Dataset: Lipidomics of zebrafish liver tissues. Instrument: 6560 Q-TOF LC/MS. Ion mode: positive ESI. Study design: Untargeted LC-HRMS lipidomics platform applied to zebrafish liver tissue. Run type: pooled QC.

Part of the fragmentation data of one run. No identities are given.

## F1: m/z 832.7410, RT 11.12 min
>20%: m/z 832.7350
<5%: m/z 74.0586, 134.0649, 183.1093, 557.5255, 663.4544

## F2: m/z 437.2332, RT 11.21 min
>20%: m/z 89.0554, 238.1264, 437.2296
5-20%: m/z 239.1465, 403.1960
<5%: m/z 316.1275

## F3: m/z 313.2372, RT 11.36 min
>20%: m/z 313.2344
5-20%: m/z 83.0891, 105.0714, 295.3164

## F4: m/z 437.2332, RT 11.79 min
>20%: m/z 195.1211, 215.2555, 239.1501, 437.2287
5-20%: m/z 247.1101
<5%: m/z 277.2127

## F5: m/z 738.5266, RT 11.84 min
>20%: m/z 76.0746, 489.2021
5-20%: m/z 568.3994, 679.4636, 738.5156

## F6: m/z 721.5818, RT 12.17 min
>20%: m/z 721.5793
5-20%: m/z 265.1670, 397.2755, 471.2340, 551.3422, 663.4463
<5%: m/z 172.0481, 535.3060

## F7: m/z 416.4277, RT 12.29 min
>20%: m/z 161.1115, 416.4246
5-20%: m/z 190.0163, 209.1177, 303.1614
<5%: m/z 175.1137, 371.2309

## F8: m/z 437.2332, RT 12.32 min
>20%: m/z 210.1190, 437.2297
5-20%: m/z 228.0874
<5%: m/z 209.1168

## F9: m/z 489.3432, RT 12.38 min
>20%: m/z 489.3445
5-20%: m/z 113.0581
<5%: m/z 165.0496, 425.2812

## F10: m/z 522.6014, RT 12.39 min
>20%: m/z 522.6019
5-20%: m/z 111.1160, 272.9655, 424.3756
<5%: m/z 409.2279

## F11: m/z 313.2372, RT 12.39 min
>20%: m/z 198.0891, 313.2365
5-20%: m/z 135.0401, 282.2132

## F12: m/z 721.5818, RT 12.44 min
>20%: m/z 721.5780
5-20%: m/z 252.1676, 347.2924, 357.0813, 397.2731, 427.3148, 471.2284
<5%: m/z 472.0860

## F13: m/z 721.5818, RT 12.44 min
>20%: m/z 721.5765
5-20%: m/z 397.2712, 486.3157

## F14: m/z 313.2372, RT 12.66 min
>20%: m/z 313.2340
5-20%: m/z 253.2358, 272.2586
<5%: m/z 296.3380

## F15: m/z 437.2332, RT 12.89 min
>20%: m/z 133.0627, 210.1162, 239.1482, 437.2326
<5%: m/z 227.0974

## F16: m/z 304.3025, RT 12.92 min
>20%: m/z 304.3003
5-20%: m/z 91.0542

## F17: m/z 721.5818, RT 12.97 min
>20%: m/z 397.2757, 721.5780
5-20%: m/z 60.0645, 398.2779
<5%: m/z 395.3493, 396.2673, 431.0913, 587.2977, 694.5718

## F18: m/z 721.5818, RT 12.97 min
>20%: m/z 721.5793
5-20%: m/z 311.2366, 385.0973, 397.2738, 511.2338
<5%: m/z 270.3203, 471.2385, 551.3228

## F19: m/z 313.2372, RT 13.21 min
>20%: m/z 313.2364
5-20%: m/z 161.0922

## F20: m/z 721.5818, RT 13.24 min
>20%: m/z 397.2782, 721.5798
5-20%: m/z 95.0863, 299.3432, 471.2350

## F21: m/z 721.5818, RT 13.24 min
>20%: m/z 397.2776, 721.5798
5-20%: m/z 109.0997, 454.4247, 498.9302, 687.4095, 704.4701
<5%: m/z 499.9429, 719.6884

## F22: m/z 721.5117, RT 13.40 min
>20%: m/z 121.0998, 397.2755
5-20%: m/z 347.2929, 371.3582, 399.4549
<5%: m/z 471.2315

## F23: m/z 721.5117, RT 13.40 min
>20%: m/z 397.2733, 423.1986, 721.5023
5-20%: m/z 553.3848, 685.5159

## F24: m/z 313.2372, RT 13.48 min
>20%: m/z 254.1378, 272.2542, 313.2341
5-20%: m/z 268.2809, 296.3324

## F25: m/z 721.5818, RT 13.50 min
>20%: m/z 397.2746, 721.5776
5-20%: m/z 133.0835, 265.0070, 398.2781, 611.8951

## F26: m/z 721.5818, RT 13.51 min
>20%: m/z 721.5801
5-20%: m/z 100.1114, 303.9182, 397.2770, 405.1911
<5%: m/z 329.2507

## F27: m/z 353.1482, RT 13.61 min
>20%: m/z 353.1443
<5%: m/z 195.1197

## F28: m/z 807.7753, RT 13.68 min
>20%: m/z 360.3630, 388.3950
5-20%: m/z 361.3672, 389.4026
<5%: m/z 392.9865, 561.1726, 725.2655

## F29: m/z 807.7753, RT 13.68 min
>20%: m/z 360.3614, 361.3681, 388.3922
5-20%: m/z 306.0936, 389.3929, 398.1371, 638.9890, 644.2122, 766.4351

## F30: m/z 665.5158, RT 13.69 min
>20%: m/z 329.2405, 665.5086
5-20%: m/z 269.0017, 527.8982

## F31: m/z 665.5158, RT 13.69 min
>20%: m/z 665.5083
5-20%: m/z 84.9645, 160.0332, 228.9848, 419.0684
<5%: m/z 268.9943

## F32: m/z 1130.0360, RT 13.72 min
>20%: m/z 268.9984, 433.0040, 515.0097, 597.0106, 679.0128, 761.0193, 843.0187
5-20%: m/z 490.9730, 516.0069, 556.9982, 639.0013, 680.0225, 721.0013, 762.0150, 803.0042, 844.0191, 884.1403, 925.0259, 1007.0201, 1019.0100, 1089.0233
<5%: m/z 186.9910, 763.0121, 1008.0142

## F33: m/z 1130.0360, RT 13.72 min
>20%: m/z 515.0059, 597.0125, 679.0112, 761.0191, 843.0124, 885.0009, 925.0150, 926.0237, 1007.0229, 1089.0186
5-20%: m/z 268.9950, 433.0011, 516.0077, 721.3029, 762.0101, 803.0123, 844.0147, 844.8376, 967.0303, 1008.0231, 1009.0328, 1049.0049, 1090.0145, 1091.1510, 1130.0269
<5%: m/z 392.9931

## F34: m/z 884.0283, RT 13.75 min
>20%: m/z 268.9993, 433.0049, 515.0083, 597.0124, 679.0115
5-20%: m/z 186.9940, 228.9830, 270.0012, 351.0045, 392.9889, 434.0069, 474.9938, 516.0099, 556.9965, 743.4727, 761.0187, 843.0270
<5%: m/z 271.0049, 311.0030, 435.0003, 638.9908, 680.0222, 762.0165, 802.5434, 842.4556

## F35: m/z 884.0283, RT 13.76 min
>20%: m/z 268.9985, 433.0056, 515.0082, 556.9936, 597.0111, 679.0136, 761.0188, 843.0210
5-20%: m/z 351.0041, 434.0076, 474.9946, 516.0076, 639.0032, 680.0139, 721.0037, 762.0153, 844.0230
<5%: m/z 598.0146, 679.3010, 802.5337

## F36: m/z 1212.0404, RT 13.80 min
>20%: m/z 268.9977, 433.0007, 515.0063, 597.0093, 679.0104, 761.0124, 843.0203, 925.0184, 1007.0183, 1171.0206
5-20%: m/z 186.9947, 351.0077, 392.9924, 516.0094, 598.0120, 721.0034, 902.4256, 1008.0143, 1049.0775, 1089.0267, 1090.0369, 1131.0052
<5%: m/z 434.0114, 475.0050, 926.4114, 967.4730, 968.0105, 1150.4008

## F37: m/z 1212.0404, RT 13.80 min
>20%: m/z 351.0012, 433.0066, 515.0038, 597.0097, 679.0153, 680.0198, 761.0129, 843.0140, 844.0263, 925.0110, 1007.0184, 1008.0206, 1047.9987, 1089.0270, 1130.5239, 1171.0240, 1172.0217
5-20%: m/z 556.9874, 598.0081, 599.0145, 721.0201, 761.7728, 803.0137, 926.0200, 967.0016, 974.9387, 1008.4865, 1009.2247, 1049.0143, 1090.0243, 1100.4824, 1130.0250, 1151.5095

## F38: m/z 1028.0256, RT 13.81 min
>20%: m/z 186.9969, 268.9977, 392.9996, 433.0071, 434.0105, 474.9937, 515.0094, 556.9988, 558.0001, 639.0037, 721.0051, 803.0129, 804.0073, 885.0101, 1009.0037
5-20%: m/z 228.9868, 241.0810, 516.0109, 597.0098, 598.0099, 600.0133, 639.9976, 660.0408, 679.0071, 761.0157, 843.0206, 863.5533, 864.5872, 925.0333, 968.0104
<5%: m/z 721.9988, 886.0055

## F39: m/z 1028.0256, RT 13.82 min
>20%: m/z 268.9992, 433.0059, 515.0061, 516.0031, 597.0084, 679.0118, 721.0083, 761.0096, 843.0216, 885.0086, 925.0425
5-20%: m/z 228.9827, 269.9988, 351.0035, 517.0182, 598.0153, 638.9931, 698.9644, 722.0089, 803.0054, 845.0155, 864.1761, 883.9830, 968.0097, 1007.0225
<5%: m/z 762.6118

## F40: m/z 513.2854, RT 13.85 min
>20%: m/z 104.9922, 513.2827
5-20%: m/z 90.0629, 186.9941, 266.8877
